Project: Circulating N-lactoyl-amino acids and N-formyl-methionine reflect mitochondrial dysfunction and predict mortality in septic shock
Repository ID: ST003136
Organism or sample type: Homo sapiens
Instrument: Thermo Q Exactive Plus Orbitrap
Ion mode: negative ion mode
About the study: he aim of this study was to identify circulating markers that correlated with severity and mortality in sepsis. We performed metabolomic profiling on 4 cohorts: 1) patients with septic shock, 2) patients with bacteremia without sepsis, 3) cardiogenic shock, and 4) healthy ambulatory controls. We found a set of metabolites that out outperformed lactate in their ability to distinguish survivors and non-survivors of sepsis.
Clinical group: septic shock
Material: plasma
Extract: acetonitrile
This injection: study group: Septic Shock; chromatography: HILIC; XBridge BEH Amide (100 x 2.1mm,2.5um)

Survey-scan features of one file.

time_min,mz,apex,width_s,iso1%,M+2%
3.23,238.049,5.5e6,8,8,34
3.23,129.019,3.3e6,14,5,-
3.23,152.884,1.2e6,12,-,-
3.25,177.023,3.4e6,13,7,5
3.25,134.895,2.9e6,16,-,-
3.25,214.028,1.7e6,9,10,31
3.27,112.052,6.0e7,9,5,-
3.27,178.051,4.2e7,9,10,-
3.27,94.925,5.9e6,15,-,-
3.27,96.970,1.6e6,10,-,-
3.27,134.061,1.1e6,9,-,-
3.29,148.028,2.1e7,9,4,34
3.29,283.069,1.7e7,8,11,1
3.29,255.135,4.9e6,14,13,1
3.29,239.093,4.8e6,10,13,-
3.29,319.045,3.0e6,7,10,34
3.29,353.161,1.4e6,13,20,-
3.31,181.051,3.1e7,12,10,1
3.31,383.135,8.8e6,9,20,2
3.31,385.151,5.3e6,11,20,3
3.31,190.054,1.4e6,12,9,5
3.31,158.003,1.4e6,11,7,6
3.31,176.039,1.4e6,13,-,-
3.33,164.058,1.4e6,8,6,-
3.38,281.055,1.5e7,10,10,32
3.45,157.037,2.2e6,9,5,-
3.49,89.025,1.9e6,21,-,-
3.49,305.055,1.3e6,10,12,31
3.61,124.991,1.5e6,7,-,-
3.63,385.151,4.5e6,5,19,4
3.67,241.120,1.2e7,7,12,1
3.67,197.068,1.5e6,11,8,-
3.69,263.104,1.0e8,5,14,1
3.69,145.062,4.3e6,5,5,21
3.69,299.080,2.7e6,5,12,29
3.71,103.040,8.4e6,7,-,-
3.71,283.082,5.5e6,6,13,1
3.71,102.020,2.4e6,10,7,4
3.71,117.019,1.1e6,11,6,-
3.71,166.018,1.1e6,6,-,-
3.73,101.025,6.4e6,5,13,3
3.73,311.071,5.6e6,5,14,4
3.73,92.928,4.7e6,16,-,-
3.73,182.028,4.0e6,5,7,-
3.73,151.007,1.2e6,4,-,-
3.73,481.244,1.0e6,7,29,-
3.75,124.991,3.8e7,5,2,-
3.75,106.059,2.4e7,5,5,-
3.75,215.073,8.5e6,5,10,-
3.75,89.025,6.8e6,16,-,-
3.75,218.092,5.8e6,5,-,-
3.75,92.035,4.0e6,17,-,-
3.75,104.044,3.1e6,5,15,-
3.75,75.009,2.8e6,16,3,18
3.75,151.026,2.8e6,16,6,2
3.75,300.040,2.7e6,10,-,-
3.75,214.077,2.0e6,5,-,-
3.75,167.046,1.8e6,11,-,-
3.75,255.233,1.7e6,19,18,-
3.75,217.096,1.3e6,5,-,-
3.75,73.030,1.3e6,8,-,-
3.77,180.034,1.1e6,5,-,-
3.79,94.925,5.9e6,7,-,-
3.79,194.046,5.7e6,6,9,-
3.81,237.077,3.2e6,6,13,-
3.81,233.084,1.4e6,7,11,-
3.83,225.025,5.9e6,7,3,3
3.83,216.981,2.2e6,6,8,-
3.83,224.028,1.4e6,7,-,-
3.83,208.935,1.3e6,7,-,-
3.83,101.061,1.2e6,33,-,-
3.85,92.928,1.1e7,10,-,-
3.85,94.925,7.4e6,6,-,-
3.85,96.922,1.2e6,11,-,-
3.85,539.250,1.1e6,5,31,-
3.87,511.292,1.1e7,5,29,6
3.87,134.895,8.5e6,6,-,-
3.87,136.892,2.6e6,6,-,-
3.87,336.073,2.5e6,5,14,-
3.87,509.276,1.1e6,5,29,-
3.87,96.970,1.1e6,16,-,-
3.89,82.954,2.3e6,11,-,-
3.89,308.078,1.1e6,5,16,-
3.91,117.056,3.6e6,6,5,-
3.91,525.271,3.3e6,6,32,6
3.91,201.054,1.4e6,9,7,35
3.93,225.063,1.9e6,6,9,-
3.95,99.046,3.0e6,9,7,-
4.02,300.040,2.1e6,5,9,5
4.04,141.017,5.6e6,17,4,-
4.04,121.029,1.1e6,4,8,-
4.04,83.025,1.1e6,37,-,-
4.06,155.010,1.2e7,6,5,-
4.06,111.020,1.1e7,5,4,-
4.06,203.083,8.8e6,6,12,-
4.06,165.019,3.4e6,5,9,-
4.06,87.045,3.0e6,6,6,-
4.06,539.250,1.7e6,5,33,-
4.06,133.051,1.4e6,6,-,-
4.08,131.035,2.7e6,5,-,-
4.08,541.266,1.7e6,5,31,-
4.08,188.056,1.2e6,7,-,-
4.10,215.033,2.6e6,7,9,37
4.10,257.035,1.2e6,5,-,-
4.12,89.025,7.6e8,6,3,1
4.12,164.072,1.1e8,7,10,-
4.12,190.052,3.1e7,6,4,1
4.12,187.042,2.9e7,6,6,1
4.12,199.038,2.6e7,7,7,31
4.12,223.082,2.4e7,8,9,1
4.12,261.079,8.7e6,7,10,1
4.12,193.062,8.1e6,6,-,-
4.12,189.056,7.5e6,6,-,-
4.12,186.046,6.8e6,6,9,26
4.12,163.061,4.7e6,8,19,8
4.12,264.089,4.5e6,7,5,-
4.12,253.093,4.3e6,6,12,-
4.12,328.140,4.3e6,5,15,-
4.12,92.038,3.7e6,6,11,83
4.12,92.032,3.1e6,6,-,-
4.12,87.009,3.0e6,7,-,-
4.12,224.022,2.6e6,6,-,-
4.12,182.066,2.5e6,6,-,-
4.12,357.067,2.5e6,8,10,-
4.12,179.056,2.5e6,6,5,-
4.12,221.012,2.4e6,6,-,-
4.12,256.103,2.3e6,7,4,-
4.12,204.048,2.1e6,7,-,-
4.12,147.045,2.0e6,7,10,-
4.12,260.082,2.0e6,7,11,44
4.12,206.067,1.5e6,8,7,-
4.12,425.147,1.5e6,7,20,-
4.12,360.077,1.5e6,7,-,-
4.12,92.005,1.4e6,5,-,-
4.12,196.048,1.4e6,5,-,-
4.12,222.030,1.3e6,7,10,41
4.12,92.039,1.1e6,6,-,-
4.12,92.064,1.1e6,5,-,-
4.12,263.092,1.1e6,7,-,-
4.12,428.157,1.0e6,6,13,-
4.14,192.066,2.2e6,6,18,-
4.14,90.019,1.3e6,8,-,-
4.16,92.035,4.4e8,6,0,1
4.16,103.040,9.8e7,5,5,4
4.16,201.058,7.4e6,6,5,18
4.16,204.068,3.7e6,9,-,-
4.16,200.061,1.8e6,9,8,22
4.16,206.074,1.1e6,5,-,-
4.16,515.271,1.0e6,5,23,-
4.18,471.245,2.0e6,5,20,-
4.20,427.218,2.7e6,6,21,-
4.21,92.035,1.2e8,7,-,-
4.21,383.192,5.7e6,6,17,3
4.23,189.041,3.7e7,5,8,1
4.25,130.087,9.0e7,7,0,-
4.25,339.166,7.0e6,6,14,2
4.25,131.091,5.8e6,7,3,-
4.25,73.030,2.4e6,6,4,-
4.27,103.040,3.9e7,5,4,-
4.27,295.140,6.4e6,5,13,-
4.27,269.055,5.7e6,6,8,31
4.27,541.266,3.9e6,6,31,7
4.27,233.078,1.4e6,6,8,-
4.29,130.051,1.2e7,5,6,-
4.29,88.041,2.9e6,5,-,-
4.29,135.068,2.0e6,4,-,-
4.31,243.062,2.3e7,7,10,1
4.31,153.031,1.2e6,7,6,-
4.33,251.114,4.7e6,5,10,5
4.35,183.016,1.8e7,8,5,1
4.37,149.045,2.5e6,4,11,2
4.37,218.103,1.7e6,5,9,-
4.39,207.087,2.2e6,5,8,-
4.39,165.005,1.2e6,11,6,-
4.39,244.094,1.1e6,7,11,-
4.41,119.035,3.8e7,6,5,1
4.41,149.046,5.4e6,7,5,1
4.43,130.087,4.0e7,6,7,-
4.43,83.025,1.1e6,33,-,-
4.45,128.072,1.9e6,6,6,-
4.49,160.062,1.0e7,6,7,1
4.49,141.017,7.1e6,36,-,-
4.51,151.061,6.2e6,7,5,1
4.51,256.060,4.6e6,8,8,30
4.51,133.051,2.9e6,6,5,-
4.51,187.038,2.1e6,7,5,32
4.51,260.023,1.2e6,10,-,-
4.53,144.067,3.6e6,5,7,-
4.53,130.051,1.1e6,6,-,-
4.55,148.044,7.7e6,8,-,-
4.55,116.035,3.2e6,6,4,-
4.57,75.009,2.5e6,7,2,6
4.57,258.075,1.4e6,5,9,32
4.57,77.021,1.1e6,5,-,-
4.59,144.030,3.3e6,8,6,-
4.59,126.020,2.2e6,10,6,-
4.61,151.007,8.6e6,10,5,5
4.61,171.041,1.5e6,6,6,-
4.63,394.029,2.9e6,7,15,8
4.63,157.025,1.5e6,5,-,-
